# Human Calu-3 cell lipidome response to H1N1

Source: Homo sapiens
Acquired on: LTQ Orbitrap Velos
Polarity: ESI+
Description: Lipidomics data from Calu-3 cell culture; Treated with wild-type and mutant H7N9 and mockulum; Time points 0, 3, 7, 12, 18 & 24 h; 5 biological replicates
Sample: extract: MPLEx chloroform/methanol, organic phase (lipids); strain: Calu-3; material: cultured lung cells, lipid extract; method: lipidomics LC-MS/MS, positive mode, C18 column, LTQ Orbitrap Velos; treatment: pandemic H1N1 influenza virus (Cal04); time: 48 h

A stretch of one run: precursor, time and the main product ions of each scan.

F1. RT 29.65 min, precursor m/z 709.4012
611.5960 65
623.9000 51
649.2988 47
651.4003 999
664.8667 47
673.3538 46
691.0372 64
691.6858 186
692.6304 189

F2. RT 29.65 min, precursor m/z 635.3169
163.1093 224
215.1397 114
219.1709 491
223.0481 55
241.1914 151
271.2014 267
279.1103 188
335.1722 196
361.0908 141
417.1526 61
467.1307 358
523.1927 999
579.2544 780
635.3152 293

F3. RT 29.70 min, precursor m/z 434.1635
98.9827 507
163.0581 126
208.9511 50
237.0755 999

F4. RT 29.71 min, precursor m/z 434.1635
237.0577 343
320.3708 48
320.9950 134
321.9480 151
322.8835 207
323.9224 139
324.8016 65
345.9715 41
385.1826 999
415.3449 44
417.2374 298

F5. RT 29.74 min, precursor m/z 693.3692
173.0662 130
183.9841 563
327.6795 94
497.2832 96
543.5337 111
588.0622 110
608.4250 126
630.4597 100
633.2501 999
634.4013 120
635.4637 95
650.3915 76
675.4319 622
676.6112 198

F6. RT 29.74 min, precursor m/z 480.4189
95.0840 53
97.1000 88
104.1057 112
111.1154 50
124.9987 42
133.0839 696
155.0073 40
177.1097 90
184.0706 139
239.1452 71
308.3263 999
326.3371 253
439.1426 66
462.3270 52

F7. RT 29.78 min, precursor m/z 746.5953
183.9711 999
547.4265 87
561.5930 58
605.6495 290
661.1613 47
690.4338 84
728.5612 241
729.6809 148

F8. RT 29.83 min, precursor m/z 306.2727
145.0070 134
151.1042 143
191.1411 96
213.7691 111
246.2443 121
260.1675 122
264.1707 300
265.0268 332
271.1958 157
277.3097 415
279.1042 155
288.2366 999
289.1198 237
304.0151 152

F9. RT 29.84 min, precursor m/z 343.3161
93.0697 272
97.0531 429
111.0993 500
125.1358 567
139.1373 349
153.1861 383
167.2171 270
181.1435 297
231.1288 501
240.2310 257
251.1934 638
269.2187 334
325.1684 999
326.2330 257

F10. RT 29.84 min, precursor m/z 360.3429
91.0529 296
119.0838 820
229.9191 58
240.2644 218
268.2955 636
269.9612 201
271.9594 88
318.8515 91
319.8541 93
320.8495 999
330.8448 195

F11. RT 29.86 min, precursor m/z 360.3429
132.1552 43
240.2545 92
268.3345 77
342.3370 165
343.2864 999

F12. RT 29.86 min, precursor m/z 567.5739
117.0684 112
128.9516 79
164.9187 66
213.1449 170
284.2905 999
311.2895 193

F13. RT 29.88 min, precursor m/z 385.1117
95.0843 43
101.0583 108
149.0424 86
163.0580 999
181.0681 274
237.0759 43
281.0466 159
299.0569 180
324.3211 391
385.1135 54

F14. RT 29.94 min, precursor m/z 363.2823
99.0774 203
149.0435 201
195.0908 43
247.0319 999
265.1910 200
303.1976 42
307.0692 54
313.3591 44
345.2089 264
346.2914 45
363.2773 734

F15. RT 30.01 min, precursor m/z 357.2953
106.0847 52
115.0372 252
209.9110 45
227.9216 656
237.9171 182
267.9637 246
276.8105 117
286.8063 76
287.0021 43
298.8433 45
316.8531 999
317.8559 51
326.8481 188
340.3526 75

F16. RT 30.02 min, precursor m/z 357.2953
115.1162 466
133.0370 116
227.1574 170
245.1324 999
249.2271 42
265.2549 103
283.2141 49
315.3253 50
321.2948 80
322.2402 51
325.3720 46
339.2751 396
340.2677 150

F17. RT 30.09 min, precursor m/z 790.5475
184.0428 196
591.5399 137
605.6183 999
647.7433 89
649.4911 119
690.6052 41
727.4276 43
731.5610 101
732.5641 52
754.7070 41
759.8916 141
761.8186 65
772.5624 993
773.6759 179

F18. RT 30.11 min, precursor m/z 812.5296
184.0300 105
199.1909 126
207.9250 692
227.1623 127
528.4003 83
605.6313 808
627.5651 619
714.6394 399
725.6097 999
753.6233 352
756.5884 79
769.6331 78
777.7574 67
794.7371 201

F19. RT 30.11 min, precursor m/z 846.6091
105.1227 66
106.9938 88
115.0163 67
184.0703 999
213.9282 68
222.7723 81
389.6598 74
411.4269 72
445.4036 70
476.1952 71
594.8796 73
661.6066 129
684.7614 73
813.5612 68

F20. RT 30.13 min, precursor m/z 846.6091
564.2202 44
661.6127 999
759.5828 65
760.9993 55
785.8324 69
802.4484 53
828.6691 162
829.5704 58

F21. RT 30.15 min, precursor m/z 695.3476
445.3552 166
504.3874 207
507.9791 239
597.3509 189
609.9783 369
633.4909 169
635.1882 318
636.4197 240
637.6185 263
651.1266 211
659.3535 215
676.6177 497
677.4783 999
678.4688 253

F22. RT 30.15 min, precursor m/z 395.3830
95.0842 411
97.0998 539
109.0996 999
111.1152 597
123.1150 733
125.1306 251
127.1098 168
137.1303 473
149.1301 231
151.1457 589
165.1611 210
179.1766 105
191.1762 211
193.1920 115

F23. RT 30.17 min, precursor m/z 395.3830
109.1075 678
111.1282 359
123.1070 554
125.1517 406
137.1187 459
151.1028 949
165.1594 550
179.1662 285
191.1213 297
193.1559 709
233.1953 413
235.2577 388
359.3590 670
377.3441 999

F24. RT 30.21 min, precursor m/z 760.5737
183.9673 999
281.0486 52
431.2687 43
505.2382 85
525.3166 61
575.5856 108
606.7554 58
631.0281 67
742.5206 233
743.5325 108

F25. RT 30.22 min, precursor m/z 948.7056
97.0996 66
111.1146 51
117.0893 225
131.0681 63
133.0839 999
177.1092 238

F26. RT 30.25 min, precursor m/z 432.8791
208.9654 57
210.8944 76
311.3344 63
318.8833 102
320.8668 999
322.9219 699
415.2700 96

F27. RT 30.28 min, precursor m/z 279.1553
148.9865 169
166.9882 90
205.0671 999
233.1332 82
237.0738 60
251.1490 59
261.1808 571

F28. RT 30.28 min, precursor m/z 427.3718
101.0584 742
111.0425 999
129.0528 542
147.0632 71
318.8514 53
363.2836 42

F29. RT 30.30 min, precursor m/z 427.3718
129.0028 110
269.1476 999
287.1658 229
409.2151 87

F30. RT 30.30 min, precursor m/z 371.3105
116.9663 130
195.0329 999
268.9456 74
310.9918 86
329.0022 104
353.0387 41

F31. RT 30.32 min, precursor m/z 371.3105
128.9480 245
146.9570 162
195.0636 75
241.1251 308
253.1552 56
259.1059 999
294.9924 52
310.9998 71
328.9847 487
330.0800 42
353.1733 336
354.1999 71
355.0341 350

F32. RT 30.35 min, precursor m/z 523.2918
117.0311 100
193.0407 91
221.0894 97
309.1585 93
325.1800 436
401.1938 999
505.4251 42

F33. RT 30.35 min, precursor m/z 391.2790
149.0211 999
167.0316 75

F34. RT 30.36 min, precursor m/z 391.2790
113.0399 198
148.9683 656
166.9365 128
251.0757 45
260.9587 239
279.1267 999
373.2316 67

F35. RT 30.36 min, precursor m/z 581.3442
147.1142 43
167.9775 40
184.0702 64
239.0435 71
337.0180 328
393.0796 435
469.1092 185
525.1709 999

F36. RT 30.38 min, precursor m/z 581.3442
469.2340 55
525.2891 999
526.3601 123
563.4473 138
564.4788 58

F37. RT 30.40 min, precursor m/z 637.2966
147.1145 133
239.0430 78
337.0184 582
393.0802 666
469.1099 221
525.1714 880
581.2333 999
637.2934 70

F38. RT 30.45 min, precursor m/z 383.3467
95.0842 41
109.0996 999
127.1100 41

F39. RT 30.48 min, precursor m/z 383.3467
109.0638 999
127.0475 635
239.1656 55
347.1062 44
365.2796 808
366.1447 43

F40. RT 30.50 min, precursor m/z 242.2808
138.1802 119
142.1639 92
150.1676 89
157.1693 44
182.1389 295
182.9171 250
188.9347 131
197.1070 65
199.9614 168
206.1770 104
224.0345 999
225.2841 548
233.2320 140
237.8818 71

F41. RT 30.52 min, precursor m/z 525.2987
91.0530 120
92.0564 41
104.1053 67
117.0681 999
118.0715 617
119.0747 63
184.0705 47
239.0428 82
337.0176 51
413.0471 45
469.1103 313

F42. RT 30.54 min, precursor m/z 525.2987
117.0822 91
194.0641 84
221.0210 56
222.0329 89
310.1397 77
311.1606 58
325.1450 120
326.1792 318
327.1612 280
401.1721 121
402.2207 587
403.2294 999
469.1975 94
507.4673 84

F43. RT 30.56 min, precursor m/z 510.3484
369.2895 265
492.3457 999
493.3886 41

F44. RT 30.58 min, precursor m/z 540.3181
201.1694 62
327.1543 116
408.2045 44
477.2119 46
480.2864 59
482.4326 96
497.5288 42
504.5860 98
507.2010 118
522.4009 519
523.3578 999
531.6186 107
532.3365 51

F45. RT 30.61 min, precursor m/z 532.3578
104.1053 46
213.1206 48
369.3307 96
471.2755 89
473.2924 117
489.2872 999

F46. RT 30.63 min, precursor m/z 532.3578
413.3841 54
471.3290 999
472.3746 103
473.4739 82
474.4817 83
487.4791 118
489.3193 845
490.0861 50
497.3457 90
502.8207 47
504.9666 70
514.3489 345
515.3638 732
523.9565 157

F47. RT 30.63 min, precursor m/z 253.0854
95.0841 133
108.9249 681
109.0998 98
116.9663 508
126.9350 94
132.9606 207
150.9534 170
168.9812 999
192.9987 101
195.0325 348
196.1671 67
211.0270 98
229.9199 743
239.9151 196

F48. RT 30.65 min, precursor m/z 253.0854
139.1185 45
151.0976 80
169.0244 144
177.0652 75
179.1869 41
193.0364 383
195.0146 999
197.1641 63
207.1357 100
210.9512 848
217.1449 169
235.1081 951
236.0144 122

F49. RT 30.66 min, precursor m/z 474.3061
306.1205 114
325.3054 251
362.1825 999
418.2452 349

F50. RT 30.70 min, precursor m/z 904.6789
97.0999 99
111.1152 63
117.0892 184
131.0685 80
133.0840 999
177.1095 223
184.0705 175

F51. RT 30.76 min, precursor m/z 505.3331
193.0886 152
401.0674 116
420.1247 173
420.9951 99
423.2723 154
431.2732 123
445.2161 282
447.2625 227
461.6851 93
473.3006 138
487.4133 999
488.3589 819
489.0650 242
496.8417 717

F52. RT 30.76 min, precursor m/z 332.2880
91.0529 17
98.9831 9
119.0838 62
212.2336 19
240.2646 34
248.1966 28
261.8777 6
267.9347 9
290.2437 139
332.2882 999

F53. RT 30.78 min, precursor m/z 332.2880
176.0841 43
244.1648 50
247.0713 68
253.0103 45
262.2382 96
274.1684 84
286.1740 155
287.1341 82
290.2944 999
296.1772 49
314.2915 506
315.1687 612

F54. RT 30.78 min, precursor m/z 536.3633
117.0681 44
149.0424 225
167.0527 42
221.0810 56
223.0598 40
281.0467 321
299.0569 354
321.3096 45
344.9704 74
359.0223 47
364.3517 67
395.3456 999
415.0299 187

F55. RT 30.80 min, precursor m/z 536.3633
281.0765 47
395.3654 349
503.1171 84
518.3811 999
519.1943 207

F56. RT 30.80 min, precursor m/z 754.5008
146.9796 106
170.0532 64
184.0706 367
213.1219 70
219.1708 288
317.1778 58
531.2548 72
532.2650 82
535.3411 164
536.2630 63
562.2437 284
563.2456 999
564.2480 298
711.3067 169

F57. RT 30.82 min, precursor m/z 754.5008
531.2147 238
532.3766 164
535.4403 108
536.4243 156
562.3698 143
563.2569 265
564.2436 238
695.4261 351
696.3672 135
710.5356 114
711.5480 176
736.2684 423
737.3317 189
754.4967 999

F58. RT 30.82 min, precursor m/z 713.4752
163.1093 323
191.1400 116
219.1709 999

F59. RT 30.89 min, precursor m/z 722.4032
184.0704 31
191.1400 22
213.1216 190
532.2695 462
722.4025 999

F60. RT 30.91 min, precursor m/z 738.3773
548.2662 854
680.4929 41
694.3678 958
695.3789 999
720.4784 61

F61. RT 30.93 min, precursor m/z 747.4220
183.9686 999
185.0700 53
547.4768 97
645.2959 40
649.5453 97
687.4883 47
689.4778 55
700.3630 42
701.5492 41
702.5704 47
704.3973 48
728.7480 78
729.5485 177
730.5457 90

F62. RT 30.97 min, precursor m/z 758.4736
184.0297 999
281.0659 469
429.2393 249
503.2227 461
673.4905 87
695.5686 120
696.4659 95
699.6088 177
700.6512 135
702.2612 84
723.6664 88
739.8928 160
740.6556 234
741.5873 167

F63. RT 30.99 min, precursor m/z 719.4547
135.0783 121
136.0816 54
149.0934 49
184.0703 811
185.0736 75
191.1398 999
192.1432 769
193.1462 165
719.4457 80

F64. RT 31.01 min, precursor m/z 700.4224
135.0779 35
184.0703 166
191.1399 67
192.1433 35
219.1709 52
264.0915 280
337.2661 32
363.0529 24
370.1663 38
421.3917 24
442.4818 29
482.2543 390
585.6218 27
700.4208 999

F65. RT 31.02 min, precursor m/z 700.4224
191.1579 498
264.1039 106
325.1923 82
410.1961 302
482.3250 816
508.4220 118
532.3583 488
580.5267 84
588.4072 326
615.3022 96
640.5876 75
643.2766 73
644.3907 999
682.5513 169

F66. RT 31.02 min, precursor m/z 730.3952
109.0994 90
135.0783 132
151.0729 199
177.1245 267
184.0702 622
191.1397 999
205.1189 592
207.1344 452
339.2827 94
383.2386 86
496.2728 83
524.2645 73
687.2732 63
730.3995 72

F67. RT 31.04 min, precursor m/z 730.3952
183.9491 384
411.2300 328
496.2810 768
497.0241 267
511.2817 428
524.4064 864
630.4686 284
669.4524 322
670.7213 257
673.4379 433
674.3713 999
675.1455 253
702.4242 515
712.5292 779

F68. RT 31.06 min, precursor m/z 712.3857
135.0785 332
149.0939 206
163.1453 121
175.1089 44
177.1243 203
184.0711 41
191.1398 999
203.1034 140
205.1192 128
494.2580 51
522.2506 53

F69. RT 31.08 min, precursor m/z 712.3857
280.9937 66
337.2589 75
523.0673 63
542.2328 70
550.2109 59
592.2130 61
600.1619 126
653.8784 145
654.8422 103
656.3562 396
684.4945 999
685.6078 78
694.4767 56
712.3907 669

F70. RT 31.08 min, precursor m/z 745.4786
135.0783 70
184.0703 999
185.0737 65
191.1398 695
554.2517 92
555.2543 155

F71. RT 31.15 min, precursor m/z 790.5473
184.0158 101
591.4540 133
605.5842 999
649.5586 40
650.5134 100
690.5879 52
692.5432 81
731.4624 228
772.5244 397
773.4744 124

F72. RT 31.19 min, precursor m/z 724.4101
532.3531 397
533.2995 999
534.2878 260
724.4193 811

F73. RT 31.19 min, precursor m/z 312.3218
256.2595 125
312.3215 999

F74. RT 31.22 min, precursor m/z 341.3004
81.0934 132
95.0671 171
97.1133 203
109.0964 215
123.0654 181
137.1105 118
151.1406 68
187.1985 40
193.1374 54
249.3015 118
267.2352 531
285.2481 999
323.2415 92

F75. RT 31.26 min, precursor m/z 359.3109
227.9211 51
229.9201 79
267.9639 99
268.2957 69
269.9619 207
300.8412 47
318.8515 999
319.8542 56
328.8466 241

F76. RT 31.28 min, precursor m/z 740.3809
146.9789 11
184.0704 22
229.0951 47
230.0994 27
231.0924 18
372.7066 9
435.8992 10
471.0616 10
548.2422 51
549.2469 121
550.2437 62
574.3560 9
590.3754 9
740.3798 999

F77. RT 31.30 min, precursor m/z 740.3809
548.3568 379
549.3307 999
550.3005 581
599.5962 93
654.7762 52
664.1405 53
680.6228 56
681.5376 405
682.5353 158
696.5111 127
697.5780 87
721.8387 62
722.8600 244
723.5403 150

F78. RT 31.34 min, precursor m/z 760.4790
184.0287 999
283.0916 44
299.1842 110
431.2074 51
485.3803 165
504.3346 68
547.4760 50
575.6447 161
606.6701 66
675.1311 78
692.3718 70
700.4929 53
742.6519 138
743.5781 261

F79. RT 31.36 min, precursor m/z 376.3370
151.1128 527
243.9734 180
288.1234 230
289.0865 110
299.2628 123
302.2747 127
316.1090 293
320.2625 117
334.3452 250
340.2950 117
348.9201 158
358.1737 999
359.2451 619
359.9235 113

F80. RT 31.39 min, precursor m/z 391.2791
71.0944 77
113.0852 351
148.9758 571
166.9853 134
261.0484 452
279.1127 999
373.3911 59

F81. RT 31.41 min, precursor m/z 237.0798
116.9664 795
134.9766 105
195.0330 999
237.0799 70

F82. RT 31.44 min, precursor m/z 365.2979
95.0844 999
107.0842 359
109.0995 879
121.0993 381
123.1150 701
135.1145 471
147.1137 355
157.0992 383
159.1140 442
185.0398 404
203.0493 974
211.1460 355
227.9200 305
253.1902 450

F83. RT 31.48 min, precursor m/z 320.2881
181.1306 105
209.2437 77
216.0080 68
232.2352 81
233.2555 115
235.0978 267
260.0290 187
260.9338 60
274.1372 126
284.0886 89
288.0798 119
302.2232 999
303.2177 545
310.8402 174

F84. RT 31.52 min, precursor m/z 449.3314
109.1403 53
281.1383 49
363.9516 170
367.4421 49
385.2272 56
389.1731 209
391.2905 149
393.2149 461
405.4026 167
413.3275 144
431.3031 999
432.4292 68
437.6881 59
449.3370 803

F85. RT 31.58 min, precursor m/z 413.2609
115.1057 190
129.0480 98
255.0918 346
269.2271 398
273.1070 121
287.1604 104
301.0764 339
313.1872 142
324.4029 303
339.1773 104
353.2190 103
354.7656 99
395.1762 999
396.2565 193

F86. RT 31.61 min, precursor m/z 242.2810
128.1272 144
150.1614 193
152.0640 75
168.1393 360
169.1067 101
172.1369 126
182.1688 226
200.1651 74
206.2240 531
206.9991 126
214.1440 84
224.1750 832
225.1675 999
225.9955 118

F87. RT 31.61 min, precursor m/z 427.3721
101.0583 483
111.0425 999
129.0528 628
147.0627 88
269.2070 54

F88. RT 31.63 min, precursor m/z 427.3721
128.9668 111
269.1346 999
287.1687 286
367.2738 65
409.2723 85

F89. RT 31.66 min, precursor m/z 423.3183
311.1607 111
363.2051 100
365.3042 42
367.2553 999
382.2152 115
387.4064 70
405.3810 409
406.3891 82
414.7696 63

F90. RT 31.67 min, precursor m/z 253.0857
95.0843 120
108.9250 633
109.0997 115
116.9663 524
123.1151 64
126.9352 124
132.9610 174
138.9908 85
150.9536 118
168.9813 999
193.0001 149
195.0328 303
229.9200 736
239.9156 202

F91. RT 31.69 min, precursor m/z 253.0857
151.0929 49
153.1282 56
165.1319 46
168.8819 110
175.0262 102
177.0020 97
192.9842 408
194.9941 999
207.1556 125
210.9696 627
217.1967 101
235.1605 782
236.2031 43
